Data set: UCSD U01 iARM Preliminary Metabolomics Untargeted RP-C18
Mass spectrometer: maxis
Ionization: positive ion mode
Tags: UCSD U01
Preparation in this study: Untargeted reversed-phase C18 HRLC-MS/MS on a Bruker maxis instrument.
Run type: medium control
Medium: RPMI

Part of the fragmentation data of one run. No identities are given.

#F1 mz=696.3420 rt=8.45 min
147.1149:3 239.0472:3 337.0213:14 338.0280:3 355.0364:3 393.0845:20 394.0880:2 469.1174:3 525.1778:23 526.1838:5 581.2419:100 582.2438:33 583.2467:7 637.3039:59 638.3083:24 639.3069:5 659.2863:87 660.2899:7 677.2965:2

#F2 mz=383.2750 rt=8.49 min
93.0762:10 111.1244:7 137.1320:7 142.9612:7 159.1039:8 175.0329:6 192.0654:7 202.0097:7 212.1470:7 224.1458:7 225.1290:8 236.1781:8 243.1422:7 256.8291:7 271.0150:10 325.2676:7 337.2065:8 338.2111:7 338.3318:7 367.2824:9 381.3352:6 383.2779:100

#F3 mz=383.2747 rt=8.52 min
81.0743:18 95.0863:10 108.0900:10 129.0444:12 153.1281:12 155.0776:9 167.0850:9 173.1546:9 185.1260:8 230.1195:9 272.1190:8 281.1117:10 283.2856:9 288.2018:9 324.3253:10 325.2567:9 328.3149:9 341.1935:10 364.3205:10 380.3963:10 381.4244:9 383.2740:100

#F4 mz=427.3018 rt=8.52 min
82.9446:6 87.9999:6 95.0872:7 105.0692:7 116.9704:8 121.0997:8 126.0272:8 177.1456:9 184.0726:8 184.8938:7 188.0685:7 191.1408:8 205.0897:8 244.8389:7 245.0927:9 252.0126:7 293.0514:7 311.1267:7 314.1953:7 329.9811:7 380.3860:10 427.3023:100

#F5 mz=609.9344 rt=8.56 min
117.0945:39 124.0865:38 157.1018:47 157.1192:35 175.1322:71 177.8342:34 192.0792:39 210.1078:44 233.1770:36 243.9769:34 299.2935:41 310.3117:100 313.2018:40 327.3318:65 329.1981:35 332.1732:34 429.2945:35 503.3224:39 506.3373:50 583.4016:40 607.3120:58 608.4208:37

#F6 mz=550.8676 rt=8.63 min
87.0432:100 88.0467:45 89.0625:51 97.1043:55 109.1032:61 117.0953:47 157.1219:47 191.9940:45 213.0111:44 255.1692:58 298.3434:63 299.0547:46 313.1924:51 315.7871:45 341.1932:57 350.3671:45 359.2050:56 397.2912:56 429.2819:67 530.3447:74 530.8560:61 538.9697:48

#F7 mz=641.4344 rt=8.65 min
115.0757:3 117.0926:3 137.1346:3 144.0884:3 175.1339:6 176.0656:4 177.1105:3 227.8609:3 331.2166:4 354.1983:3 355.2005:3 390.2488:3 447.2894:6 505.3436:4 526.2527:4 545.3855:3 583.2709:3 590.5210:3 623.4400:3 638.3385:4 639.3835:6 641.4355:100

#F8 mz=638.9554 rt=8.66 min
97.1180:41 101.0756:47 117.0917:66 144.0856:49 157.1021:57 165.0301:89 184.8277:50 239.0844:44 241.0623:53 266.9947:45 297.1279:41 337.0243:50 353.1840:93 354.1898:100 393.0907:49 525.1784:62 525.2147:51 581.2392:78 581.2814:79 582.2360:46 582.2797:50 637.3379:82

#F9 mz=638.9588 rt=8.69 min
115.0764:100 147.1466:68 161.1293:56 184.8909:47 205.1587:53 214.1328:50 237.0319:50 255.2299:47 256.1485:47 283.1795:50 293.2055:47 305.2389:52 328.3358:57 336.2773:61 337.0185:67 382.2997:50 525.1783:67 581.2352:70 582.2418:90 621.4220:54 635.4821:50 636.4228:48

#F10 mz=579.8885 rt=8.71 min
87.0458:100 107.9656:21 117.0928:32 119.0859:29 133.0820:21 142.9022:21 161.0814:20 163.0020:20 195.1057:21 203.1268:28 233.1792:36 300.1425:20 319.2112:25 360.2143:21 381.2947:45 417.2444:24 457.3122:20 473.2647:30 533.3332:50 559.3646:44 559.8586:51 576.3711:22

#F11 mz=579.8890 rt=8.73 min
87.0444:100 120.0938:49 149.0797:34 160.0387:34 183.8684:42 184.0679:37 184.8875:35 233.1702:52 242.8488:48 320.2190:34 341.1962:61 351.8633:34 358.1935:35 381.0145:36 381.2959:59 417.2535:35 457.2912:37 488.3366:35 515.3225:36 533.3290:48 559.3636:70 559.8629:66

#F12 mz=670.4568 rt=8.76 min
117.0914:10 118.1002:2 175.1337:3 187.1310:2 233.1756:3 234.1793:3 255.1550:3 256.1584:2 291.2165:2 313.2014:4 371.2325:2 389.2573:2 400.9899:2 429.2801:3 531.4995:2 542.9059:2 553.2795:2 583.3176:2 622.0337:4 623.0414:3 662.4567:2 670.4552:100

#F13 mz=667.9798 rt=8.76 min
99.1010:24 101.0739:22 117.0906:54 144.1074:23 157.1249:27 175.1331:77 186.1259:22 233.1747:62 291.2164:22 292.2196:30 313.1958:44 331.2078:28 387.2799:28 389.2507:21 429.2798:41 506.3341:22 551.5004:32 621.4147:30 622.0317:100 623.0309:23 651.3668:25 663.5319:22

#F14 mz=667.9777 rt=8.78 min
99.0851:22 115.0759:37 117.0912:76 133.0901:35 157.1023:23 174.1349:19 184.9130:18 186.1233:25 222.1451:24 255.1644:21 284.8111:28 313.2021:28 331.2106:25 447.2919:18 451.7729:16 461.9279:19 540.0038:26 563.3835:27 603.4084:22 622.0305:100 622.4304:24 623.0349:28

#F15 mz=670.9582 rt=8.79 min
80.9482:8 87.0425:8 115.0695:8 117.0921:14 157.1272:10 175.1349:11 177.1092:13 186.1261:8 233.1723:7 247.1176:8 284.8160:8 357.1557:8 371.2530:7 422.0465:7 447.2979:11 551.5121:8 554.4206:7 622.4238:9 623.0315:12 633.0075:10 669.4471:43 670.9573:100

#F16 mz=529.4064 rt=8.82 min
80.9474:7 87.0424:8 155.1077:7 156.1790:7 157.1270:9 176.0603:7 184.9317:6 185.8926:7 242.8546:7 264.9853:7 271.1268:7 288.1282:7 319.1877:7 339.1703:7 356.1640:7 364.0785:8 371.2428:11 441.0327:7 442.3153:8 510.4261:7 527.2155:7 529.4061:100

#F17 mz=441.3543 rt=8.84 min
136.0819:7 142.9399:7 149.0404:7 159.0413:7 160.0734:7 166.0871:8 181.9483:7 184.8921:7 191.1877:6 195.1369:8 203.0481:6 215.0963:6 225.0549:7 266.2031:7 303.1490:7 324.9867:7 341.1864:7 387.2589:6 401.2870:6 421.4207:7 439.3061:6 441.3539:100

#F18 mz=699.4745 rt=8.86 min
87.0441:2 108.0860:1 117.0913:8 118.0960:1 175.1316:7 186.1240:2 215.1458:2 233.1720:2 257.1351:2 299.0565:2 309.2363:2 313.1961:3 371.2340:2 387.2386:2 389.2531:2 430.2826:2 488.3478:2 563.0178:2 603.4033:2 678.4365:2 681.4741:2 699.4747:100

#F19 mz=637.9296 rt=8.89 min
87.0455:100 117.0900:17 139.0686:21 148.1268:15 203.1273:27 283.1534:18 304.0702:13 341.1899:15 342.1931:16 393.2436:14 399.2304:15 417.2421:18 418.2489:14 458.2806:14 475.2758:20 511.3103:13 515.3092:20 588.3846:17 591.3684:16 617.4103:55 617.9064:50 618.4137:17

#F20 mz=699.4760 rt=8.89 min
117.0929:8 120.1392:3 175.1329:4 177.1109:3 193.1469:3 233.1752:9 255.1597:3 291.2303:3 309.2781:3 311.2943:8 312.2921:3 313.1914:4 331.2066:3 389.2540:7 434.2367:3 487.3237:4 506.3463:3 563.3664:3 615.9071:3 679.4523:4 695.9404:3 699.4750:100

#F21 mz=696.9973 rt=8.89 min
87.0448:31 115.0741:40 117.0913:100 132.0996:36 133.0839:25 157.1018:21 175.1324:50 204.1525:22 215.1446:35 233.1738:52 255.1542:21 291.2132:23 311.2930:70 313.1959:21 371.2379:20 389.2475:22 545.3845:27 621.4124:23 677.4552:24 694.4545:21 694.6981:20 695.4434:33

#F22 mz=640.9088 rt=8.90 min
87.0452:34 107.0880:7 108.0839:10 117.0908:12 119.0869:9 125.0028:9 183.0600:9 200.1239:8 211.8403:10 223.0489:8 261.1608:11 312.3623:8 359.2019:15 420.3886:7 475.2805:15 533.3218:9 588.3710:8 592.3937:10 617.4034:42 617.9014:26 638.2390:8 640.9102:100

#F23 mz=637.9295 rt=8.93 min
87.0463:100 99.0798:49 101.0574:44 117.0880:82 133.0839:43 186.1227:52 203.1254:65 227.0570:57 233.1785:62 292.0077:45 299.1643:45 315.1829:42 357.1913:51 413.2739:48 475.2835:57 476.2939:48 515.3187:58 564.3788:54 617.3948:68 617.9101:47 618.4073:43 635.3795:66

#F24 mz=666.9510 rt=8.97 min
87.0460:100 95.0913:16 101.0975:13 117.0897:17 119.0892:18 147.1190:17 175.1389:18 181.1226:15 203.1269:28 284.8092:15 341.1949:21 417.2451:19 442.3024:13 457.2878:14 475.2869:28 533.3298:14 617.4089:21 622.0273:51 631.3978:16 646.4276:40 646.9247:26 649.4121:14

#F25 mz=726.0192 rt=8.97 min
115.0761:16 117.0917:100 175.1327:66 186.1271:24 215.1422:33 233.1768:47 255.1555:26 291.2126:31 313.2034:24 371.2366:22 389.2534:24 390.2508:25 429.2765:16 448.3096:17 537.4871:69 538.4930:34 539.4909:19 587.5502:20 603.4125:24 604.4027:21 621.4045:18 679.4604:17

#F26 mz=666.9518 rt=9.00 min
87.0454:100 117.0910:40 145.0876:20 175.1327:21 200.1205:23 203.1285:26 233.1749:16 261.1640:30 283.1823:19 284.8134:21 308.2270:15 341.1909:50 359.2015:27 417.2422:29 475.2921:28 622.0280:52 646.4244:72 646.9257:70 646.9967:15 647.4191:16 649.4124:24 650.4166:25

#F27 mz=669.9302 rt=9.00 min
87.0468:18 157.1218:6 203.1296:11 261.1685:4 271.1462:4 296.0952:3 359.1972:6 364.7119:3 413.2605:3 417.2420:4 475.2826:3 515.3181:4 573.3627:4 591.3882:3 592.3652:3 617.4081:4 622.0274:4 646.4207:15 646.9287:11 647.4323:3 647.9329:7 669.9301:100

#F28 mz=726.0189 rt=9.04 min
99.0810:18 115.0770:50 117.0923:87 120.0914:19 128.1564:21 131.0326:23 157.1344:20 175.1330:88 183.1732:19 213.1097:20 233.1701:22 239.2434:22 311.1883:19 313.2012:43 332.2135:19 335.2204:21 447.2885:46 481.3447:19 487.3256:29 508.9764:21 537.4855:100 567.9868:19

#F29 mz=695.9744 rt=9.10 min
87.0456:100 157.1213:30 200.1244:17 203.1270:39 206.8928:13 223.0626:13 225.0402:17 233.1728:14 261.1678:22 285.0144:14 303.0212:15 319.2052:13 355.0710:22 359.0290:16 394.2539:14 417.2455:19 515.3253:16 533.3295:13 591.3672:15 675.4527:71 675.9424:27 676.4490:16

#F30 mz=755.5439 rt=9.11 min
117.0914:100 118.0956:12 119.0892:12 175.1323:72 186.1221:32 195.0026:18 204.1630:12 215.1484:22 233.1763:62 244.1721:36 281.0466:13 291.2136:27 302.7098:21 313.1979:39 331.2141:20 371.2346:17 389.2502:40 661.4467:13 698.4351:18 733.9969:18 737.5080:19 753.4709:16

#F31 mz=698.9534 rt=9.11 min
87.0453:22 118.0934:10 149.0450:14 223.0656:28 225.0484:21 281.0496:21 285.0104:22 286.0056:11 299.0609:36 300.0588:11 355.0698:83 356.0691:21 357.0688:11 359.0283:19 360.0268:10 371.1000:23 372.0985:12 429.0904:14 675.4444:25 675.9485:12 676.4504:11 698.9506:100

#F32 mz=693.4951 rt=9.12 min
87.0471:100 89.0512:17 117.0906:46 118.0977:23 157.1249:21 175.1276:15 204.1289:15 233.0180:16 255.1598:15 265.8045:15 298.1375:14 362.9185:14 369.2935:14 417.2439:31 475.2937:21 476.3205:15 515.3209:16 533.3329:29 573.3474:16 591.3734:26 690.5261:20 691.4646:35

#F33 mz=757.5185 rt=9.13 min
82.9484:4 87.0795:4 99.0810:5 101.0996:4 115.0764:5 117.0910:8 143.0756:4 167.0674:4 175.1325:9 186.1193:5 203.1333:6 233.1763:7 313.1996:8 389.2501:4 461.3079:4 505.3365:6 621.4148:6 622.4229:5 661.4512:4 688.1392:4 734.4929:4 757.5198:100

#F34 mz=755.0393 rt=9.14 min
108.1089:19 115.0763:22 117.0922:100 118.0913:21 157.1021:15 175.1331:46 177.1168:19 186.1221:17 215.1541:17 221.1385:17 233.1730:48 234.1745:16 291.2187:29 313.2021:17 372.2340:21 447.2909:18 487.3200:23 503.3168:25 537.4919:17 719.4979:22 737.4954:19 753.4608:17

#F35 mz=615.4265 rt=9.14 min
87.0479:86 99.0889:82 151.0128:70 157.1229:64 158.0778:68 174.0481:63 186.8886:75 244.1295:72 258.2333:65 284.8342:64 339.9506:65 351.0018:72 353.2265:70 422.8344:70 425.7786:62 426.7308:65 565.3796:71 588.8748:62 591.4117:71 594.3975:100 595.4101:96 612.4014:63

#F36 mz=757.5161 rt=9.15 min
117.0927:8 176.0680:5 186.1225:5 215.1489:5 233.1776:7 299.0602:5 301.0623:4 313.2058:10 328.9966:4 359.0246:5 367.2716:5 447.2916:9 508.7162:4 512.2914:4 561.3643:8 621.4316:5 690.6025:4 727.9852:5 738.5173:5 754.0378:5 755.4909:4 757.5179:100

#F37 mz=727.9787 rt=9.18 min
87.0461:13 115.0749:5 131.0333:3 164.0958:4 195.0047:8 200.1199:8 203.1304:12 204.1301:3 261.1711:3 359.2083:3 400.2388:4 417.2509:3 475.2903:5 531.3130:4 533.3373:4 537.4841:4 591.3847:5 686.4382:3 704.4686:9 704.9786:9 726.3353:3 727.9775:100

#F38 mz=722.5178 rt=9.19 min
48.0638:12 87.0463:100 115.0755:29 117.0934:17 145.0862:20 175.1337:17 197.1160:11 200.1229:18 203.1272:63 204.1346:14 229.1434:20 233.1742:30 261.1730:24 313.1986:13 319.2090:11 326.7786:13 341.2042:26 399.2383:16 417.2493:18 423.3107:12 457.2761:16 515.3174:18

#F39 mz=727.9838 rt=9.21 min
87.0477:18 195.0043:7 200.1303:4 203.1293:9 255.1621:4 261.1694:5 341.1972:5 475.3010:5 530.4912:4 533.3418:4 538.5020:5 540.7324:4 573.3549:4 591.3628:4 646.4415:5 646.9302:5 647.3802:4 670.7997:4 704.4776:13 704.9783:9 705.4733:4 727.9839:100

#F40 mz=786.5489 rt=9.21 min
87.0510:4 117.0952:16 175.0013:4 175.1332:23 176.1384:5 186.1239:7 210.1226:4 215.1519:4 219.1740:4 233.1772:10 284.8141:4 287.1948:4 302.2162:4 307.3456:4 313.2195:4 314.2038:5 331.2090:5 603.4127:4 737.5096:4 783.8866:4 784.6326:4 786.5479:100

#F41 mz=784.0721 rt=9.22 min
115.0783:16 117.0934:100 173.1539:18 175.1366:52 175.1613:15 186.1272:58 219.1839:25 233.1748:56 235.1655:16 244.1685:16 287.1847:15 313.2020:30 331.2166:19 349.2619:26 389.2620:20 408.3131:17 429.2872:28 447.2939:16 545.3754:30 563.3765:30 603.4168:27 698.9698:19

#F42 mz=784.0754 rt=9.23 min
117.0936:100 118.0954:29 157.1059:34 175.1376:40 186.1293:35 233.1809:76 234.1882:26 284.8177:36 291.2175:21 349.2630:23 369.7927:27 371.2467:27 389.2631:25 429.2836:35 447.3093:24 487.3388:31 505.3401:23 545.3676:21 603.4132:24 621.4294:31 735.5182:23 738.5459:23

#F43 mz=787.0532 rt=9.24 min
83.0675:3 100.0487:4 117.0941:15 124.0910:3 133.0863:4 175.1369:12 176.1382:3 186.1265:7 233.1809:14 264.1264:3 291.2200:3 302.2171:3 313.2016:6 371.2429:3 389.2546:5 429.2961:6 506.3435:6 621.4172:3 661.4520:3 737.5018:5 785.5413:11 787.0552:100

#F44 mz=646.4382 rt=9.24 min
87.0457:17 99.0859:10 105.0467:9 115.0824:10 117.0961:10 151.0911:10 154.0695:9 157.1281:26 175.0332:9 176.0736:10 215.1667:14 288.9637:10 306.1871:10 353.2421:13 411.2802:9 587.5587:13 596.3954:9 623.4342:20 623.9338:25 624.4360:13 643.4332:11 646.4377:100

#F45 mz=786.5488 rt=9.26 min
99.0803:3 117.0582:3 117.0928:23 139.0754:4 175.1342:22 186.1173:3 203.1331:4 215.1431:6 219.1750:3 233.1833:9 234.1772:4 254.1416:3 255.1553:5 284.8203:4 331.2153:4 371.2419:5 429.2809:4 447.3065:4 486.4107:3 563.3842:6 694.4097:4 786.5490:100

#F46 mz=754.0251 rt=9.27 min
87.0477:100 99.0839:16 102.9663:16 115.0793:26 117.0940:43 145.0897:25 203.1297:41 204.1263:34 229.1452:21 233.1778:35 321.2268:16 341.1913:29 359.2081:24 399.2421:26 417.2518:31 457.1433:17 476.3052:21 531.3231:23 589.3717:23 734.0099:23 750.0191:20 751.0195:16

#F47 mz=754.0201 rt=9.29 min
87.0467:100 117.0916:23 145.0865:16 175.1322:29 197.1163:11 200.1206:36 203.1292:52 204.1290:14 261.1697:56 305.8705:11 319.2104:11 341.1961:15 359.2111:11 417.2435:15 418.2543:11 475.2903:19 509.5352:11 705.4770:11 707.4538:16 733.4928:20 733.9938:21 734.4985:15

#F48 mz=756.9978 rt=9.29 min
87.0461:13 117.0915:3 145.0867:5 157.1278:4 175.1311:5 197.1163:3 200.1212:5 203.1305:4 204.1319:4 261.1728:4 319.2139:4 341.1956:5 417.2454:6 418.2547:5 475.2898:6 704.9702:4 733.4914:6 733.9880:7 734.4952:5 734.9815:4 748.9899:3 757.0005:100

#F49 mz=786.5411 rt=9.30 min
87.0484:14 114.0910:12 115.0767:12 117.0905:18 134.0934:12 139.0719:15 186.1240:18 233.1747:16 255.1547:16 261.1743:16 343.8006:12 346.7928:11 349.0249:13 447.2985:22 621.4163:14 661.4697:12 698.4489:11 756.4934:21 757.0062:14 757.4997:19 785.0213:14 786.5471:100

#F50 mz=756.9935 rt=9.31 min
87.0452:28 87.0739:4 117.0926:6 145.0858:9 184.8831:6 200.1174:5 203.1296:7 258.1613:6 261.1667:8 316.2114:4 341.1881:7 342.0432:4 417.2516:4 515.3223:4 591.3705:6 649.4227:4 650.4142:4 652.9680:4 733.4859:17 733.9987:5 734.4881:6 756.9964:100

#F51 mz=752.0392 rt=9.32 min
87.0470:100 100.0868:11 108.0883:11 117.0916:32 145.0855:22 146.0922:10 157.1217:16 198.9730:18 200.1200:18 203.1294:37 204.1335:14 229.1476:10 262.1712:10 319.2066:20 341.1953:16 342.7767:11 417.2458:14 473.2585:14 487.3434:14 533.3469:13 707.4797:10 733.4949:14

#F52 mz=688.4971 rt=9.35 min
96.9263:22 99.0817:20 115.0737:17 117.0891:28 157.1210:100 158.1255:31 166.1260:22 175.0964:19 176.0367:18 190.9011:54 249.1405:22 284.8058:20 300.9836:20 323.8434:21 411.2683:28 491.8524:19 505.3375:25 598.1694:17 611.4229:18 679.4434:18 685.4171:18 686.4319:20

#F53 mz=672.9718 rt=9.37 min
82.9482:80 87.0463:53 89.0590:52 90.9828:69 99.0825:58 100.9540:55 107.9709:59 157.1227:97 170.0306:52 176.0686:56 259.1741:66 261.7149:65 371.2423:60 446.2721:55 573.3836:57 652.4525:93 652.9407:93 654.4152:56 654.9572:58 669.4229:56 669.9335:71 670.4318:100

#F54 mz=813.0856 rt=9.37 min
99.0793:39 117.0925:48 118.1025:36 157.1054:23 175.1348:71 176.1425:20 186.1255:100 233.1752:91 234.1792:20 313.1912:23 331.2479:20 349.2684:25 350.2881:20 389.2464:29 429.2850:24 488.3256:23 537.7215:22 563.3725:23 603.4030:20 677.4456:22 680.4656:20 749.8483:20

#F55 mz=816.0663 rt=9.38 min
117.0927:13 157.1013:4 160.1118:5 175.1333:13 177.0671:4 186.1263:12 187.1230:4 233.1741:7 234.1821:6 284.8115:5 304.9909:4 316.2086:4 342.7907:5 350.2100:5 389.2555:4 487.3226:10 563.3721:5 679.4674:6 785.5184:7 809.9106:5 814.5496:19 816.0640:100

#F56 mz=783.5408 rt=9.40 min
87.0467:100 88.0476:25 99.0919:13 157.1264:15 196.8678:15 200.1205:41 203.1290:48 233.1744:23 255.1563:14 261.1716:40 262.1755:18 319.2082:13 359.2024:12 399.2372:13 475.2998:20 476.2873:16 515.3206:15 533.3288:24 649.4121:21 762.5077:23 763.0101:13 765.4900:13

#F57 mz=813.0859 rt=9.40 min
87.0445:26 115.0800:20 117.0918:75 142.9453:23 156.1026:21 175.1335:100 186.1227:39 206.1427:21 233.1734:69 292.2165:32 313.1971:26 387.2334:21 429.2856:23 447.3692:22 487.3272:25 563.3789:32 621.4222:30 679.4597:34 737.5005:34 785.5113:21 786.5392:23 795.5568:27

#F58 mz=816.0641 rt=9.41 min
157.1064:11 186.1223:18 215.1451:8 232.0789:8 233.1755:13 278.8116:9 296.7913:8 313.7252:8 402.7797:12 422.9627:9 476.9995:7 503.3186:8 520.8463:10 564.3708:9 622.4945:9 675.4340:12 759.7944:8 785.5034:16 786.0566:11 796.5326:8 814.5493:22 816.0613:100

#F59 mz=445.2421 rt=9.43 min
70.9051:15 149.0267:17 150.0671:14 170.9653:12 184.8895:18 216.9176:13 219.0985:15 253.0662:14 273.0364:14 312.1885:12 331.0421:13 341.1938:32 357.1980:24 367.7992:12 399.2354:42 400.2296:15 401.2359:14 443.2660:17 443.2954:18 443.3311:41 443.3881:16 445.2433:100

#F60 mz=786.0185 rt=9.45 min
61.9601:12 117.0917:11 157.1287:10 177.1284:10 197.1137:9 200.1267:10 203.1276:30 220.0620:11 249.1635:10 262.1825:10 299.2559:9 332.2590:10 341.1941:12 345.2288:10 383.7176:10 418.2627:10 428.1059:9 765.5182:20 782.1937:14 783.1935:33 784.1951:9 786.0203:100

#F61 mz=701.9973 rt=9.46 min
81.0319:40 81.0695:45 87.0496:46 99.0807:57 102.0719:47 115.0775:100 153.0776:42 157.1232:79 177.1231:46 190.9046:41 204.0080:45 212.1081:44 215.1637:53 251.1915:40 273.2142:59 371.2398:52 399.2336:40 469.3190:52 585.4147:43 652.9407:45 698.4380:53 698.9599:70

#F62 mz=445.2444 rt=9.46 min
98.0671:13 107.9698:14 147.0050:14 176.0691:12 176.1165:11 184.8882:21 186.8976:10 279.9052:10 285.8398:10 298.3110:13 305.0438:10 331.1801:11 341.1945:19 353.2756:11 355.1837:10 377.3308:17 388.2715:13 399.2390:52 413.1113:13 443.2899:11 443.3364:21 445.2436:100

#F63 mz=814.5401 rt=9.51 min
87.0456:29 107.9712:7 115.0771:6 139.0956:5 145.0877:8 200.1255:6 203.1299:28 261.1711:8 281.1775:5 341.1938:10 399.2350:8 415.2277:6 417.2507:12 475.2789:7 573.3635:5 591.3773:5 707.4550:7 758.0444:6 766.5242:6 792.0392:7 812.5693:7 814.5378:100
